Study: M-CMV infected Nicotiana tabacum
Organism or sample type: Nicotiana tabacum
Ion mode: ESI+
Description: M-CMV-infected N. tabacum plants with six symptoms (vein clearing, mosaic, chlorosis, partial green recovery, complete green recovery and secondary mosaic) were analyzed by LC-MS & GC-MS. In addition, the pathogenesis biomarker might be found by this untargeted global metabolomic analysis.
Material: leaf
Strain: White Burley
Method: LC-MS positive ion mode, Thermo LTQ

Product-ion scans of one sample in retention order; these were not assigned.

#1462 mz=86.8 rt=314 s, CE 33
|| Ion m/z || I(rel) ||
|| 55.0 || 1 ||
|| 86.8 || 1000 ||

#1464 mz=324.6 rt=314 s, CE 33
|| Ion m/z || I(rel) ||
|| 99.9 || 298 ||
|| 112.9 || 81 ||
|| 207.2 || 49 ||
|| 221.3 || 117 ||
|| 235.3 || 52 ||
|| 239.1 || 76 ||
|| 243.2 || 54 ||
|| 244.2 || 64 ||
|| 261.3 || 66 ||
|| 262.3 || 70 ||
|| 280.3 || 86 ||
|| 286.3 || 66 ||
|| 287.3 || 201 ||
|| 288.2 || 236 ||
|| 289.4 || 51 ||
|| 305.6 || 393 ||
|| 306.4 || 1000 ||
|| 307.5 || 167 ||

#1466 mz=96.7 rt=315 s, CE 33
|| Ion m/z || I(rel) ||
|| 68.9 || 8 ||
|| 97.0 || 1000 ||

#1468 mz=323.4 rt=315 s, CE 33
|| Ion m/z || I(rel) ||
|| 99.9 || 353 ||
|| 112.9 || 89 ||
|| 207.4 || 58 ||
|| 221.2 || 139 ||
|| 244.3 || 76 ||
|| 245.3 || 63 ||
|| 250.4 || 56 ||
|| 258.3 || 63 ||
|| 259.4 || 62 ||
|| 261.3 || 73 ||
|| 262.4 || 67 ||
|| 280.4 || 115 ||
|| 286.3 || 132 ||
|| 287.3 || 300 ||
|| 288.3 || 252 ||
|| 304.4 || 106 ||
|| 305.5 || 690 ||
|| 306.5 || 1000 ||

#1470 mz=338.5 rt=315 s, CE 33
|| Ion m/z || I(rel) ||
|| 135.0 || 39 ||
|| 149.0 || 62 ||
|| 163.1 || 40 ||
|| 170.1 || 40 ||
|| 177.0 || 38 ||
|| 184.2 || 32 ||
|| 198.2 || 33 ||
|| 205.2 || 42 ||
|| 212.3 || 45 ||
|| 226.2 || 74 ||
|| 240.4 || 66 ||
|| 254.3 || 69 ||
|| 268.3 || 49 ||
|| 282.3 || 66 ||
|| 303.3 || 684 ||
|| 304.4 || 109 ||
|| 321.4 || 1000 ||
|| 322.3 || 168 ||

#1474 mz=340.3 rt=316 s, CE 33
|| Ion m/z || I(rel) ||
|| 137.1 || 35 ||
|| 177.2 || 51 ||
|| 195.3 || 34 ||
|| 203.1 || 61 ||
|| 227.2 || 31 ||
|| 229.2 || 53 ||
|| 241.5 || 30 ||
|| 243.3 || 121 ||
|| 255.2 || 39 ||
|| 261.1 || 280 ||
|| 269.3 || 131 ||
|| 287.3 || 380 ||
|| 303.7 || 47 ||
|| 304.4 || 395 ||
|| 305.4 || 102 ||
|| 321.5 || 118 ||
|| 322.2 || 1000 ||
|| 323.4 || 71 ||

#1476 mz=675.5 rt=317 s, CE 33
|| Ion m/z || I(rel) ||
|| 303.5 || 60 ||
|| 321.4 || 78 ||
|| 338.5 || 1000 ||
|| 512.4 || 49 ||

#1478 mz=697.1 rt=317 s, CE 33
|| Ion m/z || I(rel) ||
|| 205.1 || 316 ||
|| 222.2 || 214 ||
|| 359.5 || 239 ||
|| 452.4 || 246 ||
|| 457.0 || 660 ||
|| 492.4 || 320 ||
|| 500.5 || 162 ||
|| 535.4 || 196 ||
|| 593.7 || 154 ||
|| 650.9 || 259 ||
|| 659.5 || 260 ||
|| 661.3 || 280 ||
|| 663.5 || 592 ||
|| 664.5 || 460 ||
|| 665.6 || 827 ||
|| 677.4 || 204 ||
|| 679.0 || 357 ||
|| 679.8 || 1000 ||

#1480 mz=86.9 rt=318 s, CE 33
|| Ion m/z || I(rel) ||
|| 54.9 || 1 ||
|| 68.9 || 2 ||
|| 86.8 || 1000 ||

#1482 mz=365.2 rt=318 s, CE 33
|| Ion m/z || I(rel) ||
|| 243.1 || 1000 ||
|| 244.2 || 168 ||
|| 296.6 || 25 ||

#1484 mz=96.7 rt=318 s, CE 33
|| Ion m/z || I(rel) ||
|| 95.9 || 1000 ||
|| 96.8 || 166 ||

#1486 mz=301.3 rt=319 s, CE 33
|| Ion m/z || I(rel) ||
|| 171.0 || 87 ||
|| 189.1 || 29 ||
|| 245.1 || 1000 ||
|| 246.2 || 141 ||
|| 255.4 || 201 ||
|| 256.3 || 39 ||
|| 282.3 || 36 ||
|| 283.3 || 199 ||
|| 284.3 || 55 ||

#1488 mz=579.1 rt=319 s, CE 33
|| Ion m/z || I(rel) ||
|| 301.2 || 1000 ||

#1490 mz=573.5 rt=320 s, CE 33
|| Ion m/z || I(rel) ||
|| 275.2 || 255 ||
|| 295.2 || 442 ||
|| 301.2 || 345 ||
|| 437.4 || 572 ||
|| 473.1 || 286 ||
|| 476.6 || 332 ||
|| 481.0 || 354 ||
|| 505.0 || 533 ||
|| 510.1 || 259 ||
|| 514.1 || 289 ||
|| 526.5 || 1000 ||
|| 528.6 || 440 ||
|| 540.4 || 963 ||
|| 541.6 || 451 ||
|| 542.6 || 537 ||
|| 554.6 || 948 ||
|| 555.5 || 578 ||
|| 556.5 || 416 ||

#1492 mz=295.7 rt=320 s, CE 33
|| Ion m/z || I(rel) ||
|| 95.0 || 21 ||
|| 218.8 || 24 ||
|| 227.0 || 1000 ||
|| 233.0 || 287 ||
|| 234.0 || 27 ||
|| 237.2 || 22 ||
|| 241.5 || 41 ||
|| 249.1 || 77 ||
|| 250.7 || 198 ||
|| 259.2 || 43 ||
|| 263.2 || 87 ||
|| 264.2 || 33 ||
|| 267.1 || 21 ||
|| 276.3 || 95 ||
|| 277.4 || 590 ||
|| 278.2 || 71 ||
|| 279.2 || 42 ||

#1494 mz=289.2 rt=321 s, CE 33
|| Ion m/z || I(rel) ||
|| 106.0 || 46 ||
|| 123.0 || 23 ||
|| 133.1 || 27 ||
|| 135.0 || 35 ||
|| 149.1 || 24 ||
|| 161.2 || 25 ||
|| 163.1 || 21 ||
|| 175.0 || 21 ||
|| 189.2 || 23 ||
|| 205.2 || 24 ||
|| 215.1 || 98 ||
|| 221.2 || 24 ||
|| 227.2 || 22 ||
|| 229.1 || 35 ||
|| 231.3 || 68 ||
|| 245.2 || 50 ||
|| 270.5 || 102 ||
|| 271.2 || 1000 ||

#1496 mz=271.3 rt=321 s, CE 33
|| Ion m/z || I(rel) ||
|| 118.9 || 79 ||
|| 133.1 || 99 ||
|| 145.1 || 101 ||
|| 147.0 || 125 ||
|| 149.0 || 93 ||
|| 159.2 || 144 ||
|| 161.1 || 161 ||
|| 163.2 || 171 ||
|| 173.0 || 128 ||
|| 175.1 || 179 ||
|| 177.3 || 77 ||
|| 187.2 || 212 ||
|| 189.2 || 163 ||
|| 201.3 || 312 ||
|| 215.2 || 502 ||
|| 229.3 || 184 ||
|| 253.1 || 1000 ||
|| 271.2 || 685 ||

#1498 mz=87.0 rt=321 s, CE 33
|| Ion m/z || I(rel) ||
|| 86.1 || 101 ||
|| 86.9 || 1000 ||

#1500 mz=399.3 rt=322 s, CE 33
|| Ion m/z || I(rel) ||
|| 199.0 || 284 ||
|| 299.2 || 1000 ||
|| 300.3 || 36 ||
|| 342.3 || 21 ||
|| 381.2 || 21 ||

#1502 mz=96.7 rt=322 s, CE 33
|| Ion m/z || I(rel) ||
|| 96.0 || 1000 ||
|| 97.0 || 196 ||

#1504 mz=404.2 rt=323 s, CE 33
|| Ion m/z || I(rel) ||
|| 369.5 || 47 ||
|| 371.4 || 42 ||
|| 386.8 || 312 ||
|| 387.4 || 1000 ||

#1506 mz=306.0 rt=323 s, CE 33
|| Ion m/z || I(rel) ||
|| 123.2 || 35 ||
|| 163.2 || 37 ||
|| 201.3 || 42 ||
|| 215.1 || 66 ||
|| 229.3 || 101 ||
|| 231.3 || 88 ||
|| 243.3 || 37 ||
|| 245.3 || 38 ||
|| 259.4 || 94 ||
|| 260.7 || 54 ||
|| 269.3 || 140 ||
|| 270.8 || 240 ||
|| 271.5 || 549 ||
|| 273.2 || 227 ||
|| 274.2 || 38 ||
|| 287.3 || 395 ||
|| 288.1 || 509 ||
|| 289.3 || 1000 ||

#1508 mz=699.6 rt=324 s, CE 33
|| Ion m/z || I(rel) ||
|| 365.3 || 52 ||
|| 421.3 || 31 ||
|| 537.5 || 1000 ||
|| 538.4 || 263 ||

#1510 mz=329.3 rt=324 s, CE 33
|| Ion m/z || I(rel) ||
|| 311.3 || 1000 ||
|| 312.4 || 137 ||

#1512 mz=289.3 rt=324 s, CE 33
|| Ion m/z || I(rel) ||
|| 123.0 || 37 ||
|| 133.1 || 52 ||
|| 135.0 || 63 ||
|| 149.1 || 26 ||
|| 161.2 || 51 ||
|| 165.2 || 38 ||
|| 177.1 || 25 ||
|| 179.1 || 28 ||
|| 187.1 || 26 ||
|| 201.3 || 44 ||
|| 203.3 || 27 ||
|| 205.1 || 27 ||
|| 215.2 || 63 ||
|| 229.3 || 30 ||
|| 231.3 || 333 ||
|| 233.2 || 28 ||
|| 245.2 || 95 ||
|| 271.2 || 1000 ||

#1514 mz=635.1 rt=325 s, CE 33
|| Ion m/z || I(rel) ||
|| 329.3 || 1000 ||
|| 335.4 || 39 ||
|| 336.3 || 28 ||
|| 337.5 || 29 ||
|| 338.4 || 36 ||
|| 598.7 || 99 ||
|| 599.8 || 28 ||
|| 615.6 || 32 ||
|| 616.6 || 622 ||
|| 617.6 || 122 ||
|| 618.7 || 82 ||

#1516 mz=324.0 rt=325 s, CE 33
|| Ion m/z || I(rel) ||
|| 100.0 || 142 ||
|| 207.3 || 72 ||
|| 221.1 || 89 ||
|| 223.4 || 108 ||
|| 225.2 || 56 ||
|| 235.2 || 56 ||
|| 239.1 || 106 ||
|| 244.4 || 64 ||
|| 250.3 || 79 ||
|| 258.3 || 73 ||
|| 262.3 || 66 ||
|| 280.4 || 96 ||
|| 287.3 || 180 ||
|| 288.2 || 165 ||
|| 291.1 || 98 ||
|| 292.0 || 99 ||
|| 305.5 || 484 ||
|| 306.4 || 1000 ||

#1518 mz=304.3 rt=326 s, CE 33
|| Ion m/z || I(rel) ||
|| 199.1 || 170 ||
|| 285.7 || 33 ||
|| 286.8 || 1000 ||

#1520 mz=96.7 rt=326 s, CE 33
|| Ion m/z || I(rel) ||
|| 95.9 || 1000 ||
|| 96.9 || 154 ||

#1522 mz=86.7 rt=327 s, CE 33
|| Ion m/z || I(rel) ||
|| 54.9 || 1 ||
|| 57.0 || 1 ||
|| 58.9 || 1 ||
|| 69.0 || 1 ||
|| 86.8 || 1000 ||

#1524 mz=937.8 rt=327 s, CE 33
|| Ion m/z || I(rel) ||
|| 405.2 || 26 ||
|| 497.6 || 43 ||
|| 519.5 || 69 ||
|| 659.5 || 602 ||
|| 660.5 || 167 ||
|| 681.6 || 1000 ||
|| 682.5 || 312 ||
|| 775.8 || 95 ||
|| 776.8 || 44 ||

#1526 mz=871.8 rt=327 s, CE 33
|| Ion m/z || I(rel) ||
|| 533.4 || 578 ||
|| 534.5 || 179 ||
|| 592.6 || 235 ||
|| 593.5 || 1000 ||
|| 594.5 || 291 ||

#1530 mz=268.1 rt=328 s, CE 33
|| Ion m/z || I(rel) ||
|| 193.9 || 1000 ||
|| 195.0 || 29 ||

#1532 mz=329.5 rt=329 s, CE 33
|| Ion m/z || I(rel) ||
|| 123.0 || 26 ||
|| 187.2 || 346 ||
|| 227.3 || 32 ||
|| 234.0 || 53 ||
|| 251.0 || 21 ||
|| 255.2 || 39 ||
|| 268.9 || 85 ||
|| 282.3 || 24 ||
|| 283.3 || 27 ||
|| 310.6 || 149 ||
|| 311.3 || 1000 ||
|| 312.4 || 210 ||

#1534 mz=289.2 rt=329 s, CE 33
|| Ion m/z || I(rel) ||
|| 133.1 || 51 ||
|| 135.0 || 43 ||
|| 146.9 || 32 ||
|| 149.1 || 31 ||
|| 161.2 || 59 ||
|| 165.2 || 32 ||
|| 177.1 || 29 ||
|| 179.1 || 36 ||
|| 187.1 || 33 ||
|| 201.2 || 45 ||
|| 203.3 || 31 ||
|| 205.2 || 35 ||
|| 215.1 || 78 ||
|| 229.2 || 37 ||
|| 231.3 || 201 ||
|| 233.3 || 48 ||
|| 245.1 || 90 ||
|| 271.3 || 1000 ||

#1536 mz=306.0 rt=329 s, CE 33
|| Ion m/z || I(rel) ||
|| 111.1 || 23 ||
|| 119.1 || 28 ||
|| 123.1 || 33 ||
|| 133.0 || 22 ||
|| 147.2 || 25 ||
|| 159.1 || 21 ||
|| 179.2 || 57 ||
|| 201.3 || 22 ||
|| 205.2 || 86 ||
|| 215.2 || 151 ||
|| 229.2 || 25 ||
|| 231.2 || 72 ||
|| 233.3 || 233 ||
|| 261.4 || 27 ||
|| 271.3 || 598 ||
|| 287.5 || 48 ||
|| 288.5 || 140 ||
|| 289.3 || 1000 ||

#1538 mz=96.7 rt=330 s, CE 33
|| Ion m/z || I(rel) ||
|| 95.8 || 1000 ||
|| 97.0 || 142 ||

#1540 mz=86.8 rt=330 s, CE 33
|| Ion m/z || I(rel) ||
|| 86.0 || 82 ||
|| 86.9 || 1000 ||

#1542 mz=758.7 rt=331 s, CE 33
|| Ion m/z || I(rel) ||
|| 249.1 || 274 ||
|| 281.0 || 668 ||
|| 282.2 || 395 ||
|| 298.4 || 285 ||
|| 341.2 || 408 ||
|| 429.3 || 377 ||
|| 433.5 || 323 ||
|| 446.4 || 236 ||
|| 477.6 || 354 ||
|| 496.5 || 1000 ||
|| 497.6 || 295 ||
|| 502.5 || 901 ||
|| 503.2 || 559 ||
|| 711.4 || 291 ||
|| 713.7 || 345 ||
|| 722.1 || 261 ||
|| 736.1 || 253 ||
|| 740.6 || 374 ||

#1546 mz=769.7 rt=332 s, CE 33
|| Ion m/z || I(rel) ||
|| 491.5 || 1000 ||
|| 492.5 || 203 ||
|| 519.4 || 391 ||
|| 520.4 || 92 ||

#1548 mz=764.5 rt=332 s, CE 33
|| Ion m/z || I(rel) ||
|| 307.3 || 34 ||
|| 335.4 || 55 ||
|| 475.5 || 30 ||
|| 493.7 || 30 ||
|| 511.6 || 21 ||
|| 567.7 || 163 ||
|| 585.5 || 1000 ||
|| 729.5 || 51 ||

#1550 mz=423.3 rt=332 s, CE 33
|| Ion m/z || I(rel) ||
|| 152.1 || 39 ||
|| 153.0 || 1000 ||
|| 264.5 || 47 ||
|| 265.2 || 89 ||
|| 292.3 || 30 ||
|| 293.0 || 86 ||
|| 331.5 || 20 ||

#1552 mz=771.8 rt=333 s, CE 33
|| Ion m/z || I(rel) ||
|| 491.4 || 725 ||
|| 492.4 || 1000 ||
|| 493.3 || 178 ||
|| 519.6 || 291 ||
|| 520.5 || 444 ||
|| 521.6 || 79 ||

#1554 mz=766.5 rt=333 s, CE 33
|| Ion m/z || I(rel) ||
|| 307.3 || 33 ||
|| 335.3 || 57 ||
|| 475.5 || 23 ||
|| 493.6 || 27 ||
|| 567.5 || 148 ||
|| 568.6 || 67 ||
|| 585.7 || 1000 ||
|| 586.7 || 380 ||
|| 729.6 || 41 ||
|| 730.6 || 26 ||

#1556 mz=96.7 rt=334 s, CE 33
|| Ion m/z || I(rel) ||
|| 95.9 || 1000 ||
|| 96.9 || 167 ||

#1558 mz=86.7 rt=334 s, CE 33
|| Ion m/z || I(rel) ||
|| 86.1 || 91 ||
|| 86.9 || 1000 ||

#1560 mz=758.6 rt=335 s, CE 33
|| Ion m/z || I(rel) ||
|| 249.1 || 112 ||
|| 265.2 || 89 ||
|| 266.8 || 118 ||
|| 281.0 || 1000 ||
|| 282.2 || 158 ||
|| 298.8 || 335 ||
|| 325.1 || 70 ||
|| 327.1 || 61 ||
|| 341.2 || 264 ||
|| 342.1 || 59 ||
|| 355.3 || 97 ||
|| 358.9 || 83 ||
|| 415.2 || 147 ||
|| 429.2 || 326 ||
|| 430.2 || 67 ||
|| 481.4 || 51 ||
|| 503.0 || 423 ||
|| 504.2 || 84 ||

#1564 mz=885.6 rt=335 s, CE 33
|| Ion m/z || I(rel) ||
|| 283.1 || 47 ||
|| 547.5 || 498 ||
|| 548.5 || 124 ||
|| 575.6 || 25 ||
|| 579.5 || 44 ||
|| 607.5 || 1000 ||
|| 608.5 || 232 ||
|| 857.8 || 150 ||
|| 858.8 || 68 ||

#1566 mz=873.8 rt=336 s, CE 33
|| Ion m/z || I(rel) ||
|| 533.5 || 481 ||
|| 534.5 || 192 ||
|| 535.5 || 46 ||
|| 561.4 || 22 ||
|| 592.6 || 199 ||
|| 593.5 || 1000 ||
|| 594.5 || 384 ||
|| 595.4 || 78 ||

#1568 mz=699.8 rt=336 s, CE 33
|| Ion m/z || I(rel) ||
|| 269.3 || 78 ||
|| 339.6 || 22 ||
|| 357.4 || 460 ||
|| 375.2 || 72 ||
|| 385.4 || 20 ||
|| 411.4 || 48 ||
|| 429.4 || 1000 ||
|| 447.4 || 24 ||
|| 680.8 || 68 ||
|| 681.5 || 225 ||

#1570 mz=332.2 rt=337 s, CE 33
|| Ion m/z || I(rel) ||
|| 219.2 || 39 ||
|| 241.2 || 44 ||
|| 257.4 || 55 ||
|| 263.1 || 42 ||
|| 268.3 || 35 ||
|| 269.2 || 53 ||
|| 271.2 || 36 ||
|| 272.9 || 52 ||
|| 275.3 || 47 ||
|| 277.3 || 62 ||
|| 286.7 || 72 ||
|| 290.4 || 59 ||
|| 295.4 || 35 ||
|| 299.3 || 85 ||
|| 301.3 || 51 ||
|| 313.4 || 385 ||
|| 314.2 || 182 ||
|| 315.2 || 1000 ||

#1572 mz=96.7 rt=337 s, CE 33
|| Ion m/z || I(rel) ||
|| 67.0 || 6 ||
|| 69.1 || 6 ||
|| 79.0 || 7 ||
|| 96.9 || 1000 ||

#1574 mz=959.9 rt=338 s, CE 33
|| Ion m/z || I(rel) ||
|| 519.4 || 77 ||
|| 681.6 || 1000 ||
|| 682.6 || 262 ||
|| 797.7 || 61 ||
|| 798.8 || 28 ||

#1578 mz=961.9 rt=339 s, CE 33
|| Ion m/z || I(rel) ||
|| 519.5 || 49 ||
|| 520.4 || 28 ||
|| 681.6 || 1000 ||
|| 682.6 || 446 ||
|| 683.6 || 103 ||
|| 797.7 || 50 ||
|| 798.7 || 35 ||

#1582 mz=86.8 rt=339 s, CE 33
|| Ion m/z || I(rel) ||
|| 86.1 || 69 ||
|| 86.9 || 1000 ||

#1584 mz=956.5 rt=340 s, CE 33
|| Ion m/z || I(rel) ||
|| 335.6 || 49 ||
|| 503.6 || 20 ||
|| 521.6 || 25 ||
|| 539.8 || 21 ||
|| 595.6 || 153 ||
|| 596.7 || 49 ||
|| 613.6 || 1000 ||
|| 614.7 || 307 ||
|| 757.5 || 64 ||
|| 758.7 || 34 ||
|| 775.4 || 24 ||

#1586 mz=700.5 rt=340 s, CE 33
|| Ion m/z || I(rel) ||
|| 269.3 || 52 ||
|| 357.3 || 538 ||
|| 358.4 || 123 ||
|| 375.3 || 91 ||
|| 385.2 || 64 ||
|| 411.6 || 25 ||
|| 429.3 || 1000 ||
|| 430.4 || 203 ||
|| 680.6 || 28 ||
|| 681.4 || 285 ||
|| 683.0 || 326 ||
|| 683.6 || 774 ||

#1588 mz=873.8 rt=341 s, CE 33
|| Ion m/z || I(rel) ||
|| 533.4 || 507 ||
|| 534.5 || 204 ||
|| 535.5 || 42 ||
|| 561.3 || 25 ||
|| 592.7 || 240 ||
|| 593.5 || 1000 ||
|| 594.5 || 395 ||
|| 595.5 || 70 ||

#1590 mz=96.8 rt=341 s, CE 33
|| Ion m/z || I(rel) ||
|| 95.9 || 1000 ||
|| 96.9 || 140 ||

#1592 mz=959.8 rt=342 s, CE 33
|| Ion m/z || I(rel) ||
|| 519.4 || 69 ||
|| 681.6 || 1000 ||
|| 682.5 || 266 ||
|| 797.7 || 49 ||
|| 798.9 || 27 ||
